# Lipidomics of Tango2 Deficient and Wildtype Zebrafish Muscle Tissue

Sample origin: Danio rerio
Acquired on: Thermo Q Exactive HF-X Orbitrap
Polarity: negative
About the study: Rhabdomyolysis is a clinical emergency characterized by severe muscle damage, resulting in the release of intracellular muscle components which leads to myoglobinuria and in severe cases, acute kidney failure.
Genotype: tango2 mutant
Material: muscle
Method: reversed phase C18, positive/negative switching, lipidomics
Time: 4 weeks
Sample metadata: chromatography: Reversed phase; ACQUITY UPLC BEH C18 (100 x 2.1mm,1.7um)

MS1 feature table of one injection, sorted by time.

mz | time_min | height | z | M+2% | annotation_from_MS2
510.045 | 1.69 | 2.1e6 | - | - |
475.263 | 1.69 | 1.3e6 | - | - |
512.042 | 1.69 | 1.3e6 | 1 | - |
265.148 | 1.81 | 1.8e7 | 1 | - |
297.154 | 1.81 | 5.3e6 | - | - |
481.203 | 1.81 | 1.8e6 | 1 | - |
478.201 | 1.93 | 2.2e6 | - | - |
862.607 | 1.97 | 1.3e6 | - | - |
475.265 | 2.00 | 1.3e6 | 1 | - |
586.317 | 2.02 | 1.6e6 | 1 | - |
325.185 | 2.04 | 2.7e7 | 1 | 5 |
311.169 | 2.04 | 1.6e7 | 1 | 5 |
309.175 | 2.04 | 2.6e6 | 1 | - |
562.317 | 2.07 | 4.0e6 | 1 | - | LPC 18:3, C26H48NO7P [M+HCOO]-
502.295 | 2.07 | 2.9e6 | 1 | - | C25H45NO7P-
297.244 | 2.09 | 1.7e6 | 1 | - |
353.201 | 2.16 | 1.7e6 | 1 | - |
474.264 | 2.21 | 2.4e6 | - | - | LPE 18:3, C23H42NO7P [M-H]-
552.311 | 2.28 | 1.9e6 | 1 | - | C29H47NO7P-
612.332 | 2.31 | 3.0e6 | 1 | 10 | LPC 22:6, C30H50NO7P [M+HCOO]-
489.279 | 2.33 | 1.4e6 | - | - |
293.180 | 2.40 | 3.6e6 | 1 | - |
524.279 | 2.40 | 2.1e6 | 1 | - | LPE 22:6, C27H44NO7P [M-H]-
564.332 | 2.54 | 2.3e6 | 1 | - | LPC 18:2, C26H50NO7P [M+HCOO]-
504.311 | 2.54 | 1.9e6 | 1 | - | C25H47NO7P-
476.279 | 2.69 | 1.4e6 | 1 | - | LPE 18:2, C23H44NO7P [M-H]-
339.201 | 2.76 | 8.2e6 | 1 | 6 |
500.120 | 2.95 | 1.4e6 | - | - |
476.120 | 3.01 | 2.0e6 | 1 | 68 |
634.126 | 3.08 | 2.3e6 | 1 | 84 |
473.283 | 3.10 | 7.5e7 | 1 | 5 |
540.332 | 3.13 | 4.0e6 | 1 | - |
608.142 | 3.13 | 1.5e6 | 1 | - |
339.291 | 3.15 | 2.0e6 | 1 | - |
566.348 | 3.29 | 4.8e6 | 1 | 7 | LPC 18:1, C26H52NO7P [M+HCOO]-
506.326 | 3.29 | 4.4e6 | - | - |
480.311 | 3.38 | 3.6e6 | - | - |
526.136 | 3.38 | 3.6e6 | 1 | 61 |
369.302 | 3.38 | 2.0e6 | 1 | - |
681.298 | 3.45 | 1.5e7 | 1 | 11 |
671.269 | 3.45 | 7.6e6 | 1 | 34 |
513.370 | 3.49 | 1.7e7 | 1 | 6 |
573.392 | 3.49 | 1.6e7 | 1 | 7 |
288.293 | 3.51 | 3.5e6 | 1 | - |
452.279 | 3.56 | 2.3e6 | 1 | - | LPE 16:0, C21H44NO7P [M-H]-
502.136 | 3.65 | 2.0e6 | 1 | 64 |
485.339 | 3.67 | 3.7e7 | 1 | 5 |
484.333 | 3.67 | 2.6e6 | - | - |
478.295 | 3.70 | 1.0e7 | 1 | 4 | LPE 18:1, C23H46NO7P [M-H]-
462.060 | 3.77 | 1.3e6 | 1 | 97 |
478.136 | 3.86 | 2.1e6 | 1 | 56 |
442.054 | 3.98 | 1.3e6 | 1 | - |
438.060 | 4.01 | 3.9e6 | 1 | 100 |
528.151 | 4.20 | 1.8e6 | - | - |
488.076 | 4.30 | 2.7e6 | 1 | 97 |
327.234 | 4.32 | 1.5e6 | 1 | - |
619.298 | 4.35 | 1.9e6 | 1 | - |
381.338 | 4.44 | 2.2e6 | 1 | - |
568.363 | 4.70 | 2.8e6 | 1 | - |
508.342 | 4.70 | 2.8e6 | 1 | - | C25H51NO7P-
411.349 | 4.70 | 1.4e6 | 1 | - |
454.136 | 4.73 | 1.5e6 | 1 | 74 |
480.151 | 4.89 | 2.0e6 | 1 | 61 |
635.292 | 4.91 | 4.1e6 | 1 | 8 |
461.117 | 4.91 | 1.3e6 | 1 | 31 |
480.311 | 4.94 | 5.1e6 | 1 | 5 |
440.075 | 4.94 | 2.3e6 | 1 | 95 |
487.197 | 5.03 | 5.3e6 | 1 | 67 |
414.166 | 5.03 | 3.6e6 | 1 | 60 |
523.172 | 5.03 | 2.6e6 | 1 | 84 |
219.846 | 5.71 | 2.4e6 | - | - |
423.385 | 5.92 | 4.7e6 | 1 | - |
416.076 | 5.94 | 1.0e7 | 1 | 86 |
355.159 | 5.94 | 4.5e6 | 1 | - |
265.148 | 5.94 | 4.1e6 | 1 | 5 |
420.069 | 5.94 | 3.1e6 | 1 | 9 |
745.612 | 5.94 | 2.1e6 | 1 | - |
293.180 | 5.94 | 1.9e6 | 1 | - |
453.396 | 5.97 | 1.4e6 | 1 | - | C28H53O4-
446.085 | 6.04 | 1.8e6 | 1 | - |
442.091 | 6.07 | 5.6e6 | 1 | 94 |
465.305 | 6.25 | 2.7e6 | 1 | - |
795.547 | 6.40 | 1.7e6 | 1 | - |
255.823 | 6.85 | 1.7e6 | - | - |
257.820 | 6.85 | 1.6e6 | - | - |
221.843 | 6.87 | 1.8e6 | - | - |
493.337 | 7.04 | 1.6e6 | 1 | - |
465.433 | 7.30 | 4.2e6 | 1 | - |
865.506 | 7.32 | 1.7e7 | 1 | 18 |
444.107 | 7.37 | 2.1e7 | 1 | 98 |
448.101 | 7.37 | 6.1e6 | 1 | 11 |
265.149 | 7.37 | 5.0e6 | 1 | 4 |
442.112 | 7.37 | 1.5e6 | 1 | - |
473.284 | 7.37 | 1.4e6 | 1 | - |
383.191 | 7.39 | 3.8e6 | 1 | 6 |
283.265 | 7.39 | 2.2e6 | 1 | - |
429.156 | 7.39 | 2.0e6 | 1 | 39 |
293.180 | 7.39 | 2.0e6 | - | - |
427.155 | 7.39 | 1.6e6 | - | - |
426.156 | 7.39 | 1.3e6 | - | - |
820.517 | 7.41 | 4.2e6 | 1 | 16 |
495.444 | 7.41 | 2.7e6 | 1 | - |
760.496 | 7.41 | 2.1e6 | 1 | 17 | C43H72NO8P [M-H]-
325.185 | 7.41 | 1.4e6 | - | - |
535.475 | 7.41 | 1.3e6 | 1 | - |
870.531 | 7.62 | 1.9e6 | 1 | 17 |
846.533 | 7.81 | 5.9e6 | 1 | 14 | C46H76NO8P [M+HCOO]-
786.510 | 7.81 | 3.0e6 | 1 | - | C45H74NO8P [M-H]-
822.532 | 7.97 | 1.4e7 | 1 | 16 |
762.510 | 7.97 | 7.3e6 | 1 | 13 |
867.521 | 7.97 | 2.8e6 | 1 | 15 |
896.548 | 8.00 | 1.0e7 | 1 | 21 |
836.527 | 8.00 | 3.9e6 | 1 | 15 | C49H76NO8P [M-H]-
758.479 | 8.04 | 2.5e6 | 1 | 15 |
872.547 | 8.20 | 1.7e7 | 1 | 19 | C48H78NO8P [M+HCOO]-
812.527 | 8.20 | 8.1e6 | 1 | 14 |
863.527 | 8.20 | 1.4e6 | 1 | - |
734.479 | 8.22 | 3.2e6 | 1 | 29 | PE 36:6, C41H70NO8P [M-H]-
808.495 | 8.25 | 1.3e7 | 1 | 13 | PE 42:11, C47H72NO8P [M-H]-
878.500 | 8.29 | 7.5e6 | 1 | - |
922.564 | 8.38 | 3.6e7 | 1 | 20 |
862.543 | 8.38 | 1.3e7 | 1 | 19 |
912.534 | 8.38 | 2.1e6 | 1 | 31 |
772.516 | 8.40 | 1.8e6 | 1 | - |
784.495 | 8.45 | 8.1e6 | 1 | 15 | PE 40:9, C45H72NO8P [M-H]-
838.546 | 8.45 | 1.9e6 | 1 | - |
898.564 | 8.47 | 5.4e6 | 1 | 21 |
798.532 | 8.49 | 6.3e6 | 1 | 16 |
507.480 | 8.49 | 4.8e6 | 1 | 8 |
738.511 | 8.49 | 3.7e6 | 1 | 12 | C41H74NO8P [M-H]-
902.559 | 8.49 | 1.4e6 | 1 | - |
848.548 | 8.52 | 1.9e7 | 1 | 15 | C46H78NO8P [M+HCOO]-
788.527 | 8.52 | 8.2e6 | 1 | 13 | C45H76NO8P [M-H]-
855.506 | 8.58 | 3.6e6 | 1 | - | PI 36:5, C45H77O13P [M-H]-
577.522 | 8.58 | 2.0e6 | 1 | - |
892.470 | 8.61 | 1.9e6 | 1 | 40 |
919.489 | 8.61 | 1.3e6 | 1 | - |
834.511 | 8.63 | 1.5e8 | 1 | 16 | PE 44:12, C49H74NO8P [M-H]-
881.521 | 8.63 | 7.7e6 | 1 | 14 | PI 38:6, C47H79O13P [M-H]-
902.498 | 8.63 | 4.5e6 | 1 | 26 |
1670.028 | 8.63 | 4.2e6 | 1 | 64 |
886.524 | 8.63 | 2.4e6 | 1 | 25 | C47H76F3NO9P-
1021.445 | 8.63 | 2.1e6 | 1 | 25 |
1692.010 | 8.63 | 1.6e6 | 1 | 57 |
822.535 | 8.65 | 4.6e6 | 1 | - |
537.490 | 8.65 | 3.4e6 | 1 | - |
1614.057 | 8.65 | 2.4e6 | 1 | 53 |
762.508 | 8.65 | 2.3e6 | 1 | - |
824.548 | 8.67 | 2.8e7 | 1 | 14 | C44H78NO8P [M+HCOO]-
898.564 | 8.67 | 8.2e6 | 1 | 17 |
838.544 | 8.67 | 2.6e6 | 1 | 16 |
764.526 | 8.70 | 1.3e7 | 1 | 15 |
924.579 | 8.72 | 3.6e6 | 1 | - |
864.560 | 8.72 | 1.5e6 | 1 | - |
831.506 | 8.74 | 1.7e6 | 1 | - |
916.575 | 8.74 | 1.6e6 | 1 | 18 |
857.522 | 8.76 | 1.0e7 | 1 | 17 | PI 36:4, C45H79O13P [M-H]-
760.495 | 8.76 | 8.9e6 | 1 | - | PE 38:7, C43H72NO8P [M-H]-
891.554 | 8.85 | 1.3e6 | - | - |
743.491 | 8.87 | 1.6e6 | 1 | - | PG 34:3, C40H73O10P [M-H]-
218.925 | 8.87 | 1.5e6 | - | - |
874.563 | 8.90 | 5.2e7 | 1 | 17 |
814.543 | 8.90 | 2.3e7 | 1 | 14 | C47H78NO8P [M-H]-
810.511 | 8.90 | 1.3e7 | 1 | 12 | PE 42:10, C47H74NO8P [M-H]-
659.516 | 8.90 | 8.0e6 | 1 | 11 |
719.537 | 8.90 | 6.5e6 | 1 | 12 | SM 32:1;O2, C37H75N2O6P [M+HCOO]-
850.564 | 8.90 | 5.2e6 | 1 | - |
593.124 | 8.90 | 3.9e6 | 1 | 37 |
790.543 | 8.90 | 2.6e6 | 1 | - |
769.505 | 8.90 | 2.0e6 | 1 | 42 | PG 36:4, C42H75O10P [M-H]-
880.512 | 8.90 | 1.6e6 | - | - |
786.535 | 8.90 | 1.5e6 | - | - |
798.532 | 8.92 | 1.4e7 | 1 | 12 |
738.511 | 8.92 | 7.6e6 | 1 | 11 | C41H74NO8P [M-H]-
736.495 | 8.92 | 5.4e6 | 1 | - | PE 36:5, C41H72NO8P [M-H]-
864.534 | 8.92 | 1.8e6 | 1 | 47 |
824.548 | 8.94 | 2.0e7 | 1 | 13 |
836.525 | 8.94 | 1.3e7 | 1 | 19 |
764.526 | 8.94 | 9.5e6 | 1 | 12 |
881.521 | 8.94 | 9.4e6 | 1 | 23 |
686.523 | 8.94 | 1.3e6 | 1 | - |
907.538 | 8.96 | 9.1e6 | 1 | 16 | PI 40:7, C49H81O13P [M-H]-
950.595 | 8.99 | 2.5e6 | 1 | 29 |
752.526 | 8.99 | 1.9e6 | 1 | - |
812.551 | 9.01 | 2.9e6 | 1 | - |
924.579 | 9.03 | 1.5e7 | 1 | 21 |
1151.710 | 9.03 | 2.2e6 | 1 | 32 |
864.558 | 9.05 | 4.1e6 | 1 | 23 |
778.516 | 9.05 | 1.6e6 | 1 | - |
869.522 | 9.05 | 1.6e6 | 1 | - | PI 37:5, C46H79O13P [M-H]-
840.561 | 9.08 | 2.3e6 | 1 | - |
900.579 | 9.10 | 6.2e6 | 1 | 21 |
774.532 | 9.10 | 5.8e6 | 1 | 82 | PC 32:2, C40H76NO8P [M+HCOO]-
793.507 | 9.10 | 2.2e6 | 1 | 20 | PG 38:6, C44H75O10P [M-H]-
714.511 | 9.12 | 3.4e6 | 1 | 12 |
762.510 | 9.12 | 2.8e6 | 1 | - |
854.499 | 9.12 | 1.7e6 | 1 | 22 |
786.511 | 9.14 | 4.6e7 | 1 | 14 | PE 40:8, C45H74NO8P [M-H]-
836.550 | 9.14 | 1.1e7 | 1 | 16 |
710.479 | 9.17 | 4.2e6 | 1 | 11 | PE 34:4, C39H70NO8P [M-H]-
